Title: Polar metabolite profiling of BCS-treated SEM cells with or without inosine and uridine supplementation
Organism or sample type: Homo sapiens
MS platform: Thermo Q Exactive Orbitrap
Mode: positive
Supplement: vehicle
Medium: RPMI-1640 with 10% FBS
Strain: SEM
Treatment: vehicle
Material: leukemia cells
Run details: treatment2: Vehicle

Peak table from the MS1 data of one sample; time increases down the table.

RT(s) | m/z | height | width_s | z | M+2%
53 | 122.071 | 8.3e4 | 16 | - | -
53 | 477.368 | 6.5e4 | 7 | - | -
53 | 285.290 | 5.8e4 | 21 | - | -
53 | 125.096 | 5.7e4 | 13 | - | -
53 | 169.134 | 5.2e4 | 10 | - | -
53 | 212.172 | 5.2e4 | 36 | - | -
53 | 656.581 | 4.8e4 | 31 | - | -
53 | 285.206 | 4.8e4 | 7 | - | -
54 | 167.107 | 7.5e4 | 97 | - | -
54 | 169.122 | 5.6e4 | 12 | - | -
54 | 586.540 | 4.6e4 | 13 | - | -
55 | 579.534 | 6.0e4 | 18 | - | -
56 | 72.050 | 4.2e5 | 104 | - | -
56 | 135.101 | 9.9e4 | 99 | - | -
56 | 619.525 | 7.5e4 | 75 | - | -
56 | 297.242 | 6.9e4 | 65 | - | -
56 | 294.206 | 6.0e4 | 56 | - | -
56 | 774.598 | 5.9e4 | 11 | - | -
56 | 211.133 | 5.8e4 | 71 | - | -
56 | 414.005 | 5.7e4 | 11 | - | -
56 | 556.441 | 4.7e4 | 13 | - | -
58 | 74.060 | 8.4e4 | 95 | - | -
58 | 768.552 | 5.5e4 | 25 | - | -
58 | 758.567 | 5.3e4 | 28 | - | -
58 | 121.101 | 4.8e4 | 8 | - | -
58 | 338.157 | 4.7e4 | 8 | - | -
59 | 437.373 | 6.6e4 | 56 | - | -
60 | 621.439 | 8.7e4 | 91 | - | -
60 | 434.311 | 7.0e4 | 50 | - | -
60 | 384.310 | 6.3e4 | 51 | - | -
60 | 311.313 | 5.4e4 | 29 | - | -
61 | 210.157 | 6.1e4 | 10 | - | -
61 | 374.362 | 5.1e4 | 19 | - | -
61 | 772.618 | 5.0e4 | 25 | - | -
62 | 448.363 | 6.9e4 | 18 | - | -
62 | 648.518 | 6.8e4 | 50 | - | -
62 | 445.335 | 5.5e4 | 12 | - | -
62 | 647.530 | 5.5e4 | 24 | - | -
62 | 392.313 | 5.1e4 | 13 | - | -
62 | 227.200 | 5.1e4 | 12 | - | -
62 | 255.159 | 5.0e4 | 19 | - | -
62 | 322.910 | 4.8e4 | 30 | - | -
62 | 147.117 | 4.7e4 | 17 | - | -
62 | 319.299 | 4.5e4 | 11 | - | -
62 | 343.153 | 4.3e4 | 14 | - | -
64 | 428.384 | 7.2e4 | 82 | - | -
64 | 416.264 | 6.3e4 | 21 | - | -
64 | 813.682 | 6.2e4 | 30 | - | -
64 | 796.540 | 5.6e4 | 24 | - | -
64 | 88.021 | 4.4e4 | 13 | - | -
65 | 368.263 | 8.6e4 | 91 | - | -
65 | 141.091 | 6.9e4 | 81 | - | -
65 | 171.102 | 5.4e4 | 29 | - | -
65 | 449.337 | 4.5e4 | 16 | - | -
66 | 158.118 | 8.1e4 | 82 | - | -
66 | 81.045 | 7.8e4 | 92 | - | -
66 | 71.086 | 5.4e4 | 19 | - | -
66 | 294.227 | 5.2e4 | 25 | - | -
66 | 537.536 | 5.0e4 | 17 | - | -
66 | 274.164 | 4.8e4 | 12 | - | -
66 | 252.158 | 4.7e4 | 14 | - | -
67 | 179.064 | 1.1e5 | 100 | - | -
67 | 565.566 | 7.6e4 | 82 | - | -
67 | 285.205 | 5.7e4 | 11 | - | -
67 | 312.253 | 5.7e4 | 8 | - | -
67 | 313.284 | 5.3e4 | 10 | - | -
67 | 173.137 | 5.2e4 | 24 | - | -
67 | 298.127 | 4.7e4 | 16 | - | -
68 | 254.084 | 8.4e4 | 87 | - | -
68 | 260.185 | 6.4e4 | 81 | - | -
68 | 211.097 | 5.6e4 | 45 | - | -
68 | 121.101 | 5.0e4 | 31 | - | -
70 | 476.306 | 1.6e5 | 30 | - | -
70 | 336.310 | 7.2e4 | 91 | - | -
70 | 279.251 | 5.9e4 | 31 | - | -
70 | 306.300 | 5.6e4 | 15 | - | -
70 | 304.899 | 4.8e4 | 10 | - | -
70 | 354.227 | 4.7e4 | 12 | - | -
70 | 235.169 | 4.5e4 | 21 | - | -
70 | 315.252 | 4.4e4 | 17 | - | -
71 | 200.128 | 7.6e4 | 88 | - | -
71 | 326.305 | 5.9e4 | 12 | - | -
71 | 439.381 | 5.4e4 | 37 | - | -
71 | 288.253 | 5.3e4 | 10 | - | -
72 | 388.253 | 2.4e5 | 33 | - | -
72 | 184.133 | 7.1e4 | 88 | - | -
72 | 440.943 | 5.3e4 | 54 | - | -
72 | 257.222 | 5.1e4 | 48 | - | -
72 | 240.143 | 5.1e4 | 27 | - | -
72 | 165.127 | 4.5e4 | 19 | - | -
72 | 296.258 | 4.3e4 | 7 | - | -
72 | 227.200 | 4.1e4 | 8 | - | -
73 | 432.280 | 2.2e5 | 28 | - | -
73 | 344.227 | 2.0e5 | 39 | - | -
73 | 343.187 | 6.4e4 | 79 | - | -
73 | 182.118 | 5.3e4 | 15 | - | -
73 | 202.144 | 5.1e4 | 22 | - | -
75 | 179.107 | 5.1e4 | 30 | - | -
75 | 244.932 | 4.2e4 | 7 | - | -
75 | 281.247 | 4.2e4 | 7 | - | -
